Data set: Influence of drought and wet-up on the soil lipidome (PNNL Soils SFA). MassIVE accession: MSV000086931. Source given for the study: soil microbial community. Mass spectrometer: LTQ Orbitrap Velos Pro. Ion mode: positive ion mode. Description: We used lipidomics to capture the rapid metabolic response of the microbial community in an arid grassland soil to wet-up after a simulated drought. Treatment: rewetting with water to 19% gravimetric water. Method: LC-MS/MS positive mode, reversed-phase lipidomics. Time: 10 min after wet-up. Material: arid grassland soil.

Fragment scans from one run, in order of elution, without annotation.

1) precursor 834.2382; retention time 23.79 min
over 50%: m/z 221.084 281.050 355.069 357.067
15 to 50%: m/z 147.065 149.045 222.085 223.080 266.998 282.051 283.048 285.009 299.061 341.017 342.017 343.015 356.070 417.034
4 to 15%: m/z 207.032 225.043 239.095 300.061 301.058 359.027 400.982 402.982 415.036 416.036

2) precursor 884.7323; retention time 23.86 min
over 50%: m/z 591.518 607.293 866.742 867.734
15 to 50%: m/z 259.132 849.747
4 to 15%: m/z 241.172 333.331 588.884 606.317 609.339 826.807 830.791 838.813 848.883 852.740 856.656
up to 4%: m/z 427.246 499.480 517.476 527.334 547.647 589.672 592.562 595.568 783.267 810.765 840.973

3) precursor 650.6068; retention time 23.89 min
over 50%: m/z 632.658 650.615
15 to 50%: m/z 370.379
4 to 15%: m/z 245.218 262.274 263.242 280.253 298.259 412.415 614.686 633.578
up to 4%: m/z 602.702

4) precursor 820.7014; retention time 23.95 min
over 50%: m/z 528.501
15 to 50%: m/z 510.480 802.830
4 to 15%: m/z 556.536
up to 4%: m/z 236.073 482.445 500.565 529.481 784.808

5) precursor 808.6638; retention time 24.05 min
over 50%: m/z 628.693
15 to 50%: m/z 646.676 790.820
4 to 15%: m/z 262.232 616.704 630.669
up to 4%: m/z 629.380

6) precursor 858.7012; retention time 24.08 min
over 50%: m/z 696.709 840.812
4 to 15%: m/z 571.585 580.429 581.363 822.712 823.800 826.921 839.939 841.803
up to 4%: m/z 559.616 561.560 563.675 578.766 579.710 587.569 589.666 678.689 741.838 798.810 800.630 812.969 814.835 830.797

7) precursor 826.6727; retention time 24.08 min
over 50%: m/z 184.073
4 to 15%: m/z 826.666
up to 4%: m/z 548.237

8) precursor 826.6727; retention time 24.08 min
over 50%: m/z 808.766
15 to 50%: m/z 184.047
4 to 15%: m/z 548.424 549.380 572.596 664.850 790.794 794.791 809.690
up to 4%: m/z 537.574 543.551 544.626 547.306 571.515 682.696 766.790 780.815 782.843 791.709 798.883

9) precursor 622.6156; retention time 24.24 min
over 50%: m/z 300.305 604.713
15 to 50%: m/z 264.332 282.306 340.408
4 to 15%: m/z 265.292 323.366 586.706 605.657
up to 4%: m/z 252.313 267.312 301.263 574.740

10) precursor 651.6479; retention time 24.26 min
over 50%: m/z 300.290 633.594
15 to 50%: m/z 95.037 145.930 156.821 195.790 265.274 280.265 281.264 282.282 283.284 298.275 301.292 393.669 614.779 616.690 634.703

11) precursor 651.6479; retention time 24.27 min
over 50%: m/z 593.624 633.675 634.697
15 to 50%: m/z 282.214
4 to 15%: m/z 264.200 265.257 267.901 300.232 412.361 615.623 616.656 623.729 632.737
up to 4%: m/z 263.325 280.266 283.312 297.138 301.301 353.309 371.453 385.250 413.387 550.829 592.628 595.592 604.656 605.750 606.749

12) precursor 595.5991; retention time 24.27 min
over 50%: m/z 311.313 312.316
15 to 50%: m/z 239.237 267.268 268.271 295.299 296.302 310.308 323.330 324.334 327.336 328.339 329.342
4 to 15%: m/z 240.240 309.326
up to 4%: m/z 95.085 300.289

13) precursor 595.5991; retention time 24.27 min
over 50%: m/z 309.284 310.291 311.270
15 to 50%: m/z 267.208 295.242 296.255 327.305 328.316 329.288 577.569
4 to 15%: m/z 239.185 240.216 268.197 300.264 312.254 323.295 324.306 576.588 595.590
up to 4%: m/z 301.377 356.339 357.441

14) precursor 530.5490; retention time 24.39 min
over 50%: m/z 145.167 382.854 450.266 472.226 475.244 503.249
15 to 50%: m/z 263.210 381.774 444.123 518.677

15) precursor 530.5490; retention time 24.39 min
over 50%: m/z 512.460 513.491
4 to 15%: m/z 263.160 264.200 418.470 443.449 469.492 494.274 502.510 509.139 516.186
up to 4%: m/z 259.231 312.325 389.240 424.764 432.391 446.184 462.325 484.491 495.523 514.111 519.132 522.186

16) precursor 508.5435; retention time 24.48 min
over 50%: m/z 508.619
4 to 15%: m/z 507.702

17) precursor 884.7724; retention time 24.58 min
over 50%: m/z 866.773
15 to 50%: m/z 340.248 370.210
4 to 15%: m/z 299.204 352.226 589.510 614.429 848.804 867.746
up to 4%: m/z 317.232 386.295 586.570 587.505 591.608 597.512 632.584 638.500

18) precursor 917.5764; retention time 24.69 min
over 50%: m/z 565.244 579.259 607.255 639.280
15 to 50%: m/z 503.244 521.254 552.273 580.267 606.247 799.551 885.551
4 to 15%: m/z 480.251 520.246 547.233 843.540 858.565 917.577
up to 4%: m/z 312.325 465.227 477.264 551.266 857.557

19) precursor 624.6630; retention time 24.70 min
over 50%: m/z 606.726
15 to 50%: m/z 267.256 268.262 300.343 323.349 324.322 356.392
4 to 15%: m/z 296.299 325.401 588.742 592.668 607.658
up to 4%: m/z 269.302 301.275 357.407 368.445 605.810

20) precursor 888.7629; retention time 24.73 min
over 50%: m/z 871.762
15 to 50%: m/z 609.347 610.392 870.810
4 to 15%: m/z 517.404 591.482 595.535 611.344 852.811 853.880

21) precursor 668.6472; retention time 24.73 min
over 50%: m/z 649.773 650.695
15 to 50%: m/z 265.321 282.345 283.314 631.743 632.747
4 to 15%: m/z 266.308 284.316 300.336 301.328 384.468 426.517 427.500 619.797 620.787
up to 4%: m/z 302.328 386.461 428.489 651.425

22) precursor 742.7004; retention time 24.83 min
over 50%: m/z 724.725 742.711
15 to 50%: m/z 723.834 725.643
4 to 15%: m/z 475.339 684.693 706.850 707.696 714.586
up to 4%: m/z 312.170 441.463 472.286 476.315 486.481 487.550 503.162 629.633 655.090 674.501 679.679 681.755 686.663 696.602 697.609 698.791 705.900 710.875 715.529

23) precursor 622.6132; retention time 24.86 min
over 50%: m/z 323.345 604.675
15 to 50%: m/z 267.214
4 to 15%: m/z 300.352 312.328 354.434 594.781 605.539
up to 4%: m/z 284.293 408.342 566.509 593.901

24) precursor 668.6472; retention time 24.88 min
over 50%: m/z 668.644
15 to 50%: m/z 265.270 282.278 283.282 301.292 650.635
4 to 15%: m/z 253.272 264.268 266.257 284.285 300.289 302.295 632.623
up to 4%: m/z 95.085 97.101 121.101 135.117 252.269 254.273 267.259 271.282 367.377 384.383 385.386 386.389 437.418 620.624 649.629

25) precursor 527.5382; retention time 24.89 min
over 50%: m/z 303.215
15 to 50%: m/z 317.256 509.546 527.542
4 to 15%: m/z 269.211 283.333 285.197 299.223 471.247 508.857
up to 4%: m/z 273.249 289.300 331.408 491.516

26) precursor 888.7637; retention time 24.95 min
over 50%: m/z 870.799 871.745
4 to 15%: m/z 588.494 589.570 591.499 592.516 593.575 595.498 609.328 610.342 852.842 853.804
up to 4%: m/z 517.449 568.518 569.552 590.751 594.600 600.508 601.592 621.573 830.687 856.907

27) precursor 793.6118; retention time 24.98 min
over 50%: m/z 775.753
15 to 50%: m/z 761.729
4 to 15%: m/z 197.100 355.217 527.457 711.575 729.669 743.764 776.624
up to 4%: m/z 233.103 366.344 541.542 561.488 575.491 583.581 587.488 601.559 609.720 643.579 655.566 657.606 669.451 683.669 723.678 737.702 757.835 762.759 765.627

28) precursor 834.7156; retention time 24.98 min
over 50%: m/z 816.834
15 to 50%: m/z 817.723
4 to 15%: m/z 547.443 563.509 569.499 798.812 799.746
up to 4%: m/z 545.494 567.524

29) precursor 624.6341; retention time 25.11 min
over 50%: m/z 300.326 356.388 606.617
15 to 50%: m/z 284.295
4 to 15%: m/z 97.101 266.284 302.305 312.326 340.357 368.388 588.605
up to 4%: m/z 95.085 111.117 256.263 296.331 301.292 322.346 328.357 352.394

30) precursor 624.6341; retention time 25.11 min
over 50%: m/z 606.655
15 to 50%: m/z 300.316 356.424
up to 4%: m/z 607.445

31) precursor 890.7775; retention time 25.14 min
over 50%: m/z 872.882 873.763
15 to 50%: m/z 596.559 597.567
4 to 15%: m/z 593.495 594.554 595.524 598.567 599.565 612.255 846.960 854.808 855.840
up to 4%: m/z 259.200 260.160 337.266 338.366 540.198 573.591 575.663 592.679 611.481 749.787 762.762 828.934

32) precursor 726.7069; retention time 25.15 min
over 50%: m/z 708.722
15 to 50%: m/z 707.766
4 to 15%: m/z 668.767 690.787 709.556
up to 4%: m/z 670.617 680.807 689.789 694.818

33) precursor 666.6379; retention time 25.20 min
over 50%: m/z 648.676 666.646
15 to 50%: m/z 282.214 300.222
4 to 15%: m/z 264.240 384.379 426.381 630.659
up to 4%: m/z 265.184 456.404 618.642 647.608 649.652

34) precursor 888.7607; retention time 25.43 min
over 50%: m/z 589.550 591.535 870.864 871.765
15 to 50%: m/z 569.595 593.510 595.499 601.551
4 to 15%: m/z 567.497 597.515 852.754 853.841 870.005
up to 4%: m/z 335.337 337.312 564.512 575.536 590.508 592.557 609.460 610.338 617.579 619.575 621.580 828.644 830.868 846.934 856.847

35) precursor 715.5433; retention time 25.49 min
over 50%: m/z 696.725 697.718
4 to 15%: m/z 187.050 225.054 227.081 523.328 529.517 541.514 565.439 579.486 591.411 605.517 633.587 678.749 679.742 698.670
up to 4%: m/z 255.094 265.161 307.183 455.372 497.414 509.355 577.559 619.561 645.503 646.564 657.634 659.624

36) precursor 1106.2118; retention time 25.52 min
over 50%: m/z 553.610 554.613
15 to 50%: m/z 552.607
up to 4%: m/z 296.331 297.334

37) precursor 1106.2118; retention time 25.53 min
over 50%: m/z 553.651
15 to 50%: m/z 552.729 554.583

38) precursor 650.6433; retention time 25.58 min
over 50%: m/z 340.357 650.637
15 to 50%: m/z 295.299 323.330 632.632
4 to 15%: m/z 266.284 284.294 322.346 384.383
up to 4%: m/z 95.085 109.101 267.268 298.274 351.361

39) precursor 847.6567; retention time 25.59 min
over 50%: m/z 829.895
15 to 50%: m/z 829.068
4 to 15%: m/z 581.495 689.623 811.898 830.751
up to 4%: m/z 543.470 635.538 819.759

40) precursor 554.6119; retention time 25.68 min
over 50%: m/z 535.786
4 to 15%: m/z 536.789

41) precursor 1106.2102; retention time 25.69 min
over 50%: m/z 552.607 553.610 554.613
4 to 15%: m/z 296.330
up to 4%: m/z 297.333

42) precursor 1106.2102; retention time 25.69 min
over 50%: m/z 552.657 553.637 554.626

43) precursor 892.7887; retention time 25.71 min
over 50%: m/z 875.751
15 to 50%: m/z 596.523 597.519 874.997
4 to 15%: m/z 594.491 595.533 598.491 599.513 857.771 892.780

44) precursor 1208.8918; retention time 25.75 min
over 50%: m/z 1191.035
15 to 50%: m/z 835.779
4 to 15%: m/z 664.595 778.758 853.886 1172.996 1176.955 1181.147 1190.355
up to 4%: m/z 499.314 644.579 686.325 771.550 780.054 795.348 831.768 930.700 952.518 986.891 1004.995 1082.969 1132.995 1152.932 1154.376 1159.016 1165.206 1173.808 1192.169

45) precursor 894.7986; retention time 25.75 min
over 50%: m/z 876.789 877.776
15 to 50%: m/z 597.523 598.553 599.548 617.478 849.705
4 to 15%: m/z 595.517 596.520 600.540 858.879 859.841 862.727
up to 4%: m/z 549.688 575.569 577.603 593.518 601.585 807.682 831.901 834.455 836.804 848.661

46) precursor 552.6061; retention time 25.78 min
over 50%: m/z 296.304 534.657
15 to 50%: m/z 535.669

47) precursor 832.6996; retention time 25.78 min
over 50%: m/z 814.887
4 to 15%: m/z 397.356 796.953 815.793
up to 4%: m/z 401.391 576.691

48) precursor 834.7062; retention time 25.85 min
over 50%: m/z 816.798
4 to 15%: m/z 798.691 802.861 817.734

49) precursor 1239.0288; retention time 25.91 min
over 50%: m/z 1220.964
15 to 50%: m/z 379.283 411.225 1023.847 1221.956
4 to 15%: m/z 397.217 595.461 608.354 609.350 610.208 611.646 694.555 793.816 807.505 811.800 825.760 960.531 1144.888 1178.925 1180.920 1192.579 1203.089 1206.895 1211.156
up to 4%: m/z 793.195 991.916 1005.180 1163.019

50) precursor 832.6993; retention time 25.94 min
over 50%: m/z 814.836
4 to 15%: m/z 796.763 800.717 815.796
up to 4%: m/z 397.402 553.332 554.471 566.494

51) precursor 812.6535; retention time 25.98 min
over 50%: m/z 535.323
4 to 15%: m/z 534.350
up to 4%: m/z 535.990
